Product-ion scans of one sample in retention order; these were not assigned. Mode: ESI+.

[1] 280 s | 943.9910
<mz>304.1749 370.1567 384.1858 389.0154 457.2006 584.8337 596.1360 625.2618 639.3158 657.3066 667.0847 711.7075 760.3062 944.0015</mz>
<intensity>164 154 149 192 166 166 187 146 202 185 240 167 184 999</intensity>

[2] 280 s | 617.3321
<mz>231.0320 263.0520 273.0413 274.1354 292.1376 312.1798 334.1557 383.1852 384.1879 391.1746 415.1730 416.1815 417.1764 558.3047</mz>
<intensity>157 227 449 139 205 179 262 282 151 152 999 245 138 138</intensity>

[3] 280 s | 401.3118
<mz>175.1193 205.0776 218.0738 272.1999 273.0102 278.2434 298.1991 322.2418 324.2526 330.1563 364.2479 366.2664 399.2979 401.3125</mz>
<intensity>244 197 157 156 126 143 138 263 244 132 131 218 352 999</intensity>

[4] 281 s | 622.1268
<mz>177.1172 188.1042 213.1554 254.1841 283.1890 284.1324 331.1719 334.1498 341.0391 447.0089 451.9615 489.9185 495.2239 540.0080</mz>
<intensity>999 451 380 500 557 473 411 557 491 393 447 393 398 531</intensity>

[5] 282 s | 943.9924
<mz>359.1408 390.0189 396.7072 398.8659 419.3372 480.4774 497.3063 663.4604 699.0101 700.8136 725.7196 879.2010 902.0125 943.9861</mz>
<intensity>89 90 99 89 117 92 114 103 98 108 141 93 109 999</intensity>

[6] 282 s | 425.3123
<mz>175.1439 188.0721 191.1449 238.1612 251.2021 266.1345 270.8391 292.1393 345.1768 365.2752 366.2728 408.2794 409.2936 425.3105</mz>
<intensity>112 78 83 96 125 76 74 77 77 99 140 140 77 999</intensity>

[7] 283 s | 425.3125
<mz>175.1223 225.0866 234.1843 260.1308 264.1153 306.9885 348.2623 366.2573 407.3115 408.2879 409.3199 419.2151 423.2813 425.3118</mz>
<intensity>128 80 71 79 73 95 70 111 71 195 152 78 71 999</intensity>

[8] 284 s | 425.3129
<mz>175.1190 207.1155 246.7858 299.1931 334.9148 337.3109 350.2734 365.3158 366.2632 392.2934 408.3044 409.3144 410.3172 425.3096</mz>
<intensity>179 156 148 141 142 160 506 178 148 251 142 999 164 552</intensity>

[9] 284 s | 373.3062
<mz>184.2111 199.9866 230.1305 244.2264 252.2655 254.1739 260.1730 268.2726 296.2536 310.1274 313.2876 314.2873 328.2873 373.3009</mz>
<intensity>84 88 94 229 245 93 90 140 103 162 999 108 121 98</intensity>

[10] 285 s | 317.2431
<mz>170.0155 184.2072 211.1433 219.1640 221.2029 222.1970 223.1886 238.2535 239.2579 252.2707 257.2336 282.2067 298.2764 301.0564</mz>
<intensity>85 113 108 85 91 137 108 731 335 102 111 999 338 120</intensity>

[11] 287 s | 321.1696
<mz>172.1688 194.0530 213.1355 222.0787 231.0304 248.1088 268.1204 278.2471 280.1214 284.1555 286.1301 292.1203 304.1462 310.1322</mz>
<intensity>166 211 157 168 159 155 480 155 234 159 529 999 476 417</intensity>

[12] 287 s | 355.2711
<mz>175.1198 211.1884 220.0194 229.1087 240.2119 247.1136 250.2194 252.2316 293.2247 295.2281 295.2608 296.2250 338.2440 355.2724</mz>
<intensity>336 170 158 417 189 182 168 367 158 172 158 999 427 527</intensity>

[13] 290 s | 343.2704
<mz>175.1170 186.1879 237.2265 239.2472 240.2351 283.2356 284.2243 285.2268 286.2279 299.2751 325.2556 326.2450 327.2492 343.2698</mz>
<intensity>411 112 92 77 215 183 999 181 68 135 68 329 77 852</intensity>

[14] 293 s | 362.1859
<mz>174.0155 185.0135 186.0122 202.0923 203.0268 217.1783 221.0342 248.1169 251.1239 253.1274 257.1201 267.0896 285.1011 303.1113</mz>
<intensity>276 448 239 282 999 255 838 407 234 276 365 538 829 246</intensity>

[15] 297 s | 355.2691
<mz>175.1182 250.2149 252.2325 279.2166 293.2182 294.2069 294.2504 295.2086 296.2235 297.2287 338.2466 339.2565 353.2597 355.2670</mz>
<intensity>465 210 221 212 273 313 147 204 825 259 225 177 187 999</intensity>

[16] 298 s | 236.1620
<mz>167.9816 175.0572 178.1232 179.1250 179.2096</mz>
<intensity>55 51 999 175 33</intensity>

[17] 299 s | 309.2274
<mz>184.1721 203.1090 212.0285 222.1547 228.1602 239.1714 240.1609 241.1600 251.1273 254.1750 258.1767 267.7361 278.2578 292.2072</mz>
<intensity>122 89 94 123 233 343 999 158 270 163 115 122 90 97</intensity>

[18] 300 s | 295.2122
<mz>203.1097 210.1797 232.0734 232.1258 234.0870 236.1644 239.8539 240.1602 241.1678 256.0507 262.1498 275.2526 279.0898 285.1870</mz>
<intensity>130 259 210 168 162 200 162 999 334 162 183 253 234 219</intensity>

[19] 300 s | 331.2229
<mz>185.0350 194.1488 198.1454 199.1101 216.1304 228.1587 234.1408 239.1735 240.1607 252.2657 258.1389 258.1745 277.1350 303.1437</mz>
<intensity>68 87 64 154 53 205 138 59 999 67 55 165 52 62</intensity>

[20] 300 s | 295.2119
<mz>180.1706 186.1703 196.1371 202.1041 218.1676 228.1602 234.9575 235.1041 237.0269 239.1736 240.1574 241.1564 276.1963 292.1713</mz>
<intensity>255 284 333 278 233 236 294 362 320 446 999 226 340 268</intensity>

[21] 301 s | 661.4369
<mz>175.0761 230.1732 231.1910 234.1452 240.1607 258.1718 368.2559 386.2666 428.2980 485.3163 491.3082 516.3355 643.4081 661.4330</mz>
<intensity>237 233 256 299 703 695 803 903 340 390 256 324 299 999</intensity>

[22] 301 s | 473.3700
<mz>175.1254 312.1942 314.1859 352.3177 378.2994 397.3109 399.1266 420.3171 421.3222 438.3339 439.3328 455.3561 459.7212 473.3696</mz>
<intensity>54 72 47 65 79 69 39 41 47 118 75 48 66 999</intensity>

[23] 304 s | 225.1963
<mz>225.1930</mz>
<intensity>999</intensity>

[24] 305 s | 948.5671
<mz>387.1883 397.2025 415.2129 429.1910 459.2011 493.7579 553.3480 585.3419 586.3422 615.3524 616.3546 645.3622 646.3605 647.3608</mz>
<intensity>69 246 72 216 141 108 149 609 257 763 177 999 246 64</intensity>

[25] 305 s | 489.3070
<mz>235.1201 276.2314 277.2639 293.2578 320.2686 321.2757 333.2630 364.2599 420.2469 427.3088 428.3078 445.3167 461.3054 489.3074</mz>
<intensity>221 153 88 127 287 117 85 196 97 414 190 465 108 999</intensity>

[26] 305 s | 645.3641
<mz>217.0486 231.0282 249.0467 273.0377 275.0499 288.1507 291.0476 305.9494 387.1859 397.1931 429.1924 430.1927 447.2041 586.3547</mz>
<intensity>252 308 203 485 196 276 999 221 228 189 955 555 284 460</intensity>

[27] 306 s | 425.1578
<mz>175.1148 213.0940 225.2236 263.1338 289.1313 324.3038 327.1173 364.2980 366.3121 368.2761 387.1409 409.3197 410.3005 425.1600</mz>
<intensity>190 186 192 165 190 252 160 177 290 429 156 329 511 999</intensity>

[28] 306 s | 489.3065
<mz>235.1223 237.1233 277.2675 302.2636 305.2600 320.2725 333.2528 420.2489 427.3041 445.3131 446.3212 471.2838 487.3078 489.3049</mz>
<intensity>399 136 183 211 150 347 180 271 610 951 433 188 140 999</intensity>

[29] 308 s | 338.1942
<mz>184.0508 212.0495 223.1492 228.1061 238.2048 256.2636 262.1867 271.0645 279.2476 289.0562 295.1022 309.2532 319.2759 338.1904</mz>
<intensity>153 237 113 133 131 131 120 135 141 113 133 120 100 999</intensity>

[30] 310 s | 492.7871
<mz>209.1214 216.1044 218.0374 252.2399 257.9798 258.1242 272.1181 310.1347 320.1971 326.1858 334.6788 335.1834 335.6845 338.1960</mz>
<intensity>196 118 123 117 123 126 271 175 158 132 168 999 214 165</intensity>

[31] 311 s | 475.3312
<mz>175.1218 185.1576 235.9691 236.2062 283.2132 349.2804 350.2725 392.2920 409.3212 412.3383 440.2998 457.3185 458.3192 475.3281</mz>
<intensity>201 90 93 104 138 124 354 853 129 129 147 722 156 999</intensity>

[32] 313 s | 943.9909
<mz>247.2063 288.1982 300.2605 338.1969 339.1993 425.1710 441.3714 469.3394 480.5029 535.2574 593.6987 678.8310 682.6351 943.9985</mz>
<intensity>157 160 173 279 165 157 166 198 246 186 199 189 178 999</intensity>

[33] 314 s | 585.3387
<mz>202.1094 216.1217 242.1313 255.1253 269.1164 271.2740 324.2186 338.2010 359.1930 371.2199 372.2217 397.2406 467.9337 585.3470</mz>
<intensity>218 999 83 83 94 118 281 193 89 406 143 123 86 214</intensity>

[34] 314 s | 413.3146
<mz>212.1042 245.0279 249.1463 264.2729 266.2487 282.1211 308.9301 312.1413 341.2714 362.0489 376.8671 378.2736 395.2983 396.2958</mz>
<intensity>331 270 296 562 411 347 315 283 562 283 286 379 999 292</intensity>

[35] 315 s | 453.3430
<mz>183.1470 197.0980 280.1479 285.0956 309.2084 378.2935 395.1538 407.3528 420.3236 435.3391 436.3128 437.3424 438.3456 453.3392</mz>
<intensity>115 78 99 121 87 165 91 125 127 128 185 239 160 999</intensity>

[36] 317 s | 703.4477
<mz>189.1239 201.1254 228.1551 240.1617 258.1708 276.1799 386.1910 411.2456 428.2774 429.2856 446.2791 533.3250 685.4337 703.4492</mz>
<intensity>121 469 79 413 340 80 76 83 273 91 84 77 85 999</intensity>

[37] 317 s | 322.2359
<mz>194.1521 206.0712 214.1751 228.1211 238.2488 240.1579 241.1625 254.1465 254.1732 258.1649 266.1765 272.1861 274.0899 283.1993</mz>
<intensity>347 308 321 275 390 999 406 347 265 256 370 259 291 256</intensity>

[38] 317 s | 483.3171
<mz>229.1290 306.2557 322.2118 324.2633 350.2480 351.2494 368.2529 369.2621 394.3005 394.3358 395.3178 421.3159 438.2946 483.3173</mz>
<intensity>456 213 117 392 141 117 978 143 165 159 97 235 256 999</intensity>

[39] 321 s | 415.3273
<mz>175.1176 250.2146 294.2750 334.2789 337.2822 338.2673 339.2775 351.3080 353.3219 354.3282 380.2906 381.2927 397.3129 415.3271</mz>
<intensity>568 112 653 216 165 763 261 147 108 146 832 210 423 999</intensity>

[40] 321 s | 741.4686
<mz>319.2709 337.2830 338.2692 355.2475 355.2968 356.2978 357.2982 409.1619 410.1660</mz>
<intensity>31 46 32 54 999 263 46 500 114</intensity>

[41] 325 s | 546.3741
<mz>194.1547 211.1807 229.1909 253.1904 254.1756 255.1781 256.1786 258.1714 271.2011 272.1819 289.2133 290.2127</mz>
<intensity>31 58 41 136 999 133 35 41 199 74 80 31</intensity>

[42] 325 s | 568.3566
<mz>254.1024 280.1550 293.1830 293.2448 294.1891 298.1622 299.1678 350.7157 369.1205 383.3091 465.3795 550.3452 551.3392 568.3582</mz>
<intensity>37 68 810 42 248 546 87 42 41 66 42 135 91 999</intensity>

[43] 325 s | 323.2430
<mz>190.1552 199.1143 210.1821 213.1232 224.1991 240.1601 241.1704 251.0816 253.1029 257.1904 267.1017 268.1927 298.1626 307.2033</mz>
<intensity>133 135 179 158 234 740 137 155 145 146 187 999 197 145</intensity>

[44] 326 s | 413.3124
<mz>175.1218 187.1036 208.2026 227.1404 240.1582 245.1409 265.0893 292.1757 293.2643 345.2904 354.2650 355.2630 378.2872 413.3117</mz>
<intensity>108 87 80 74 113 75 74 87 73 73 686 82 95 999</intensity>

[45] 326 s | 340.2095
<mz>188.0270 195.1819 211.1023 222.0219 226.1149 241.1205 256.2618 258.2691 268.1886 296.2600 300.1868 321.1840 337.1863 340.2121</mz>
<intensity>109 105 115 132 113 130 249 103 174 136 144 100 163 999</intensity>

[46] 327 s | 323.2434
<mz>211.1151 222.1279 229.1581 236.1547 240.1652 240.2055 245.1419 254.1760 265.1901 268.1945 269.1967 274.2162 276.2340 307.2631</mz>
<intensity>263 285 274 260 712 258 218 258 220 999 282 242 266 279</intensity>

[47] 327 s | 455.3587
<mz>175.1172 175.1458 280.2419 334.3084 377.3197 378.3012 379.3048 393.3136 420.3185 437.3494 438.3479 439.3609 453.3425 455.3585</mz>
<intensity>155 72 46 64 57 316 58 70 192 999 361 93 302 102</intensity>

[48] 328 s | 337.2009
<mz>169.9738 170.0079 177.0129 185.0865 223.1214 239.1817 254.1707 256.2622 265.1777 271.2047 277.1332 282.2110 291.1115 293.2912</mz>
<intensity>509 645 427 645 441 635 999 810 369 349 354 369 437 393</intensity>

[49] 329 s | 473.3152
<mz>175.1208 223.2095 229.1295 233.1893 251.2014 268.2285 299.2060 369.2478 408.2889 413.2825 414.2690 456.2909 457.2922 473.3143</mz>
<intensity>49 23 38 31 88 23 105 30 82 31 114 210 55 999</intensity>

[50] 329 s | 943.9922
<mz>203.1774 225.1669 232.1810 381.3108 404.3429 421.3484 423.3575 439.3544 440.3605 473.2047 475.3338 527.2612 801.4736 943.9894</mz>
<intensity>103 69 76 141 82 313 124 999 374 85 75 101 73 327</intensity>

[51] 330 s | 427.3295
<mz>175.1190 184.0676 187.1053 280.2641 350.2682 351.2699 352.2893 368.2811 392.2921 393.2935 409.3091 410.3129 411.3028 427.3267</mz>
<intensity>98 76 139 213 261 90 82 106 284 70 380 100 68 999</intensity>

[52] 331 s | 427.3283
<mz>175.1197 187.1082 217.1277 280.2646 306.2802 349.2868 350.2690 351.2726 368.2834 392.2894 393.2913 409.3079 410.3131 427.3284</mz>
<intensity>153 109 137 144 58 69 361 98 146 268 95 282 85 999</intensity>

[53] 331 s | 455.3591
<mz>175.1156 245.2324 258.1666 378.3005 395.3221 396.3216 397.3104 398.3117 436.3174 437.3462 438.3316 439.3108 453.3403 455.3633</mz>
<intensity>107 78 67 82 97 79 76 77 80 201 92 83 215 999</intensity>

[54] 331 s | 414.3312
<mz>169.0948 170.0855 175.1214 187.1086 203.1780 266.2491 268.2639 351.2994 354.2614 379.3034 396.3200 397.3069 398.3099 414.3273</mz>
<intensity>127 147 110 506 126 97 999 170 154 240 117 795 260 146</intensity>

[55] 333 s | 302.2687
<mz>198.2212 207.0795 218.1022 224.1957 225.1565 226.8689 228.2339 240.2345 242.2496 243.2517 268.1944 270.1534 273.1421 300.1438</mz>
<intensity>49 66 44 57 35 33 120 159 999 310 50 42 49 31</intensity>

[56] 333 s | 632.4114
<mz>205.1172 212.1623 230.1759 240.1610 241.1625 258.1702 276.1766 311.2362 357.2380 358.2402 375.2479 409.3418 410.3416 416.2711</mz>
<intensity>91 101 150 999 117 396 104 167 231 101 275 193 131 110</intensity>

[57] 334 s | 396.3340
<mz>174.1356 209.1882 223.2056 225.2157 240.2308 250.2135 289.2666 292.2658 293.2718 334.2863 337.2859 351.3256 379.3091 396.3297</mz>
<intensity>190 187 261 175 210 356 237 430 188 721 216 270 495 999</intensity>

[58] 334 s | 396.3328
<mz>205.1942 221.1886 223.2054 240.2318 250.2162 292.2638 333.2863 334.2885 336.2505 337.2851 351.3197 379.2993 379.3210 396.3312</mz>
<intensity>193 170 215 156 238 505 214 141 286 219 222 152 159 999</intensity>

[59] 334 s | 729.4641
<mz>189.1214 201.1212 258.2445 266.1829 340.2182 369.3092 381.2737 428.2751 446.2800 472.3039 533.3157 541.3449 713.4648 729.4695</mz>
<intensity>653 764 269 278 271 762 280 391 425 278 252 352 297 999</intensity>

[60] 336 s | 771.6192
<mz>367.2949 369.3117 370.3134 371.3152 385.3055 386.3005 403.3145 404.3209</mz>
<intensity>47 999 253 52 144 47 516 148</intensity>

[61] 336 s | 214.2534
<mz>180.0027 211.8309 214.2506</mz>
<intensity>80 91 999</intensity>

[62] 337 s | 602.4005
<mz>238.1793 240.1587 241.1633 254.1741 258.1700 266.1754 284.1838 301.2121 302.1974 319.2209 327.2261 357.3099 511.3342 602.4022</mz>
<intensity>224 999 212 161 113 377 453 539 115 158 152 84 88 272</intensity>

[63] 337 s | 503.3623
<mz>175.1186 245.2237 311.2407 377.3148 378.3001 379.3008 420.3221 421.3282 425.3181 437.3516 439.3614 485.3516 486.3534 503.3602</mz>
<intensity>133 64 95 108 313 64 518 75 65 272 74 655 132 999</intensity>

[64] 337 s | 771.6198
<mz>349.2947 357.3095 358.3117 369.3103 370.3148 371.3148 385.3079 397.3156 398.3127 403.3199 404.3166 417.3367 419.3041 768.4933</mz>
<intensity>84 160 92 999 206 64 163 233 78 397 129 53 111 85</intensity>

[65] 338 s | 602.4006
<mz>228.1632 238.1877 240.1584 241.1638 254.1745 256.1939 258.1670 266.1757 284.1845 301.2121 319.2235 327.2229 369.3096 602.3997</mz>
<intensity>147 85 999 91 116 94 135 269 404 467 134 108 100 250</intensity>

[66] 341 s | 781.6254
<mz>383.3007 385.3177 386.3187 397.3168 398.3190</mz>
<intensity>86 754 154 999 214</intensity>

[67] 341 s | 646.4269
<mz>196.1705 219.1346 240.1593 254.1748 258.1681 272.1906 276.1753 325.2472 343.2613 371.2539 372.2600 389.2665 390.2702 600.4269</mz>
<intensity>140 170 999 588 679 191 167 542 136 536 160 269 182 180</intensity>

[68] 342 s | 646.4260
<mz>219.1330 228.1590 230.1816 240.1585 241.1659 254.1774 258.1688 276.1828 325.2484 371.2578 389.2661 600.4312 601.4260 646.4231</mz>
<intensity>140 254 99 999 110 375 413 232 340 404 327 156 137 300</intensity>

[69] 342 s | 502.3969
<mz>297.1579 310.6710 312.2411 326.2803 368.2917 369.2976 378.3003 381.2820 385.3167 386.3185 395.3524 404.2575 420.3241 485.3475</mz>
<intensity>43 46 35 85 110 43 54 35 999 240 38 41 120 142</intensity>

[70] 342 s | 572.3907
<mz>194.1520 229.1884 238.2051 253.1915 254.1748 255.1801 266.1694 271.2029 272.1855 272.2119 280.1906 281.1992 294.1289 298.1997</mz>
<intensity>189 133 121 118 999 292 273 161 116 130 562 216 123 133</intensity>

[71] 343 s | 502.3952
<mz>175.1243 176.1243 251.0132 263.1251 326.2721 368.2903 385.3162 386.3188 395.3268 420.3163 421.3354 437.3306 485.3551 486.3577</mz>
<intensity>51 58 32 45 87 124 999 196 49 72 34 33 177 67</intensity>

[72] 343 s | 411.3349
<mz>185.0117 189.1314 190.1487 205.1950 210.1879 257.1281 294.2847 338.2669 339.2645 355.2941 388.1401 409.1674 409.2995 411.3336</mz>
<intensity>58 174 58 63 77 68 57 339 74 59 68 84 57 999</intensity>

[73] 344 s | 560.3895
<mz>194.1509 230.1737 239.2152 240.1614 254.1765 257.1869 258.1741 267.2065 268.1898 269.1917 285.2176 286.2005 303.2283 372.2526</mz>
<intensity>45 65 139 248 48 72 62 318 999 180 204 91 80 45</intensity>

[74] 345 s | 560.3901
<mz>211.1802 230.1761 239.1751 239.2116 240.1593 257.1857 258.1703 267.2066 268.1910 269.1940 275.1968 285.2170 286.2029 303.2283</mz>
<intensity>44 45 88 107 433 107 160 243 999 162 64 306 152 116</intensity>

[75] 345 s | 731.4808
<mz>189.1215 201.1228 202.1331 240.1591 286.2007 385.3120 411.2583 428.2754 429.2743 446.2770 456.3052 480.3063 525.3517 731.4758</mz>
<intensity>362 158 145 126 157 236 155 294 197 115 162 120 126 999</intensity>

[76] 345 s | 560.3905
<mz>211.1796 239.1750 239.2121 240.1592 241.1625 257.1866 258.1690 267.2065 268.1909 269.1950 275.1961 285.2173 286.2014 303.2298</mz>
<intensity>82 203 101 818 94 276 160 218 999 104 127 295 156 81</intensity>

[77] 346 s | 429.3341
<mz>175.1211 184.0768 187.1114 217.1330 282.2787 351.3005 352.2877 365.3123 370.2973 376.2859 394.3053 411.3279 412.3115 427.3290</mz>
<intensity>349 196 182 239 226 197 505 235 213 211 999 585 325 249</intensity>

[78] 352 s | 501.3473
<mz>175.1185 176.1189 279.2361 327.2325 327.2649 328.2423 436.3139 442.2992 449.7810 459.3351 484.3202 485.3248 486.3185 501.3481</mz>
<intensity>60 22 31 66 20 33 90 64 23 34 178 38 21 999</intensity>

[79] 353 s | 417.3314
<mz>175.1208 177.1197 222.2255 226.1392 237.1262 238.2521 354.2864 355.2914 364.2872 398.3132 399.3235 401.2146 414.3426 415.3458</mz>
<intensity>170 206 198 156 292 160 341 728 284 209 291 322 999 329</intensity>

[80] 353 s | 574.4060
<mz>211.1784 231.1776 240.1607 254.1748 255.1813 258.1688 271.2019 272.1853 272.2117 281.2268 282.2070 289.2104 299.2333 300.2300</mz>
<intensity>254 101 123 999 206 89 230 208 85 112 756 135 258 139</intensity>

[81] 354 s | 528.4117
<mz>175.1174 312.1432 351.2964 352.2898 369.3105 394.3085 411.3321 412.3324 413.3303</mz>
<intensity>56 34 35 105 35 106 999 228 62</intensity>

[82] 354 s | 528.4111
<mz>201.1670 210.1262 309.2475 339.2531 345.1696 350.3171 352.2838 394.3130 411.3323 412.3343 415.3225 419.7744 506.8362 518.2195</mz>
<intensity>39 33 33 53 39 38 86 144 999 464 38 37 39 36</intensity>

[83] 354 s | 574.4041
<mz>211.1854 225.1210 238.1836 239.1736 241.0530 254.1757 258.1342 271.1992 272.1841 282.2068 299.2356 300.2321 302.1261 383.1528</mz>
<intensity>149 180 147 166 264 999 166 287 167 660 193 167 154 147</intensity>

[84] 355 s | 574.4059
<mz>211.1876 254.1750 255.1826 266.1694 268.1889 271.2006 272.1903 282.2056 289.2146 341.1425 356.0354 359.1492 373.1955 463.3609</mz>
<intensity>165 999 422 169 436 180 254 614 238 183 183 169 173 179</intensity>

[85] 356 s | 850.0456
<mz>254.1093 260.1039 324.6797 345.0630 411.3305 412.3355 437.2222 441.3404 442.3430 648.2257 675.9866 700.4044 808.0002 809.0031</mz>
<intensity>35 32 42 42 729 149 32 410 38 34 45 47 999 140</intensity>

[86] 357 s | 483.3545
<mz>193.1347 229.1284 247.1383 349.3232 352.2834 353.2842 381.3049 388.2644 394.3091 405.2848 411.3290 451.3271 465.3413 483.3511</mz>
<intensity>391 251 245 243 666 264 253 459 350 241 443 326 470 999</intensity>

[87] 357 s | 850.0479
<mz>201.1103 299.2489 386.2444 411.3346 412.3373 435.3327 437.3456 441.3423 442.3440 487.7109 545.3060 726.1833 807.9977 809.0095</mz>
<intensity>46 66 47 797 285 66 53 282 71 49 47 47 999 186</intensity>

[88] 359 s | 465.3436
<mz>184.1069 211.1233 212.1042 229.1304 230.1323 280.1505 298.1616 299.1659 447.3398 449.2964 450.3054 465.3462</mz>
<intensity>71 34 51 661 67 190 999 102 51 173 59 207</intensity>

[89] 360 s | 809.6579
<mz>399.3328 400.3360 411.3323 412.3357 413.3412</mz>
<intensity>733 200 999 226 34</intensity>

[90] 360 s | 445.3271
<mz>186.1259 187.1083 212.1641 240.1544 258.1743 296.2955 297.2959 379.3322 407.3381 408.3307 424.3557 425.3374 426.3462 443.3602</mz>
<intensity>123 948 133 144 111 949 585 244 161 194 359 999 408 149</intensity>

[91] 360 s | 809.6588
<mz>394.3047 399.3326 400.3353 411.3325 412.3369</mz>
<intensity>36 607 125 999 275</intensity>

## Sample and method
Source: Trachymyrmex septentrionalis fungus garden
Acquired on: maXis
Sample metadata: material: fungus garden; method: C18 reversed phase, ESI, maXis Q-TOF; extract: dichloromethane/methanol
Study: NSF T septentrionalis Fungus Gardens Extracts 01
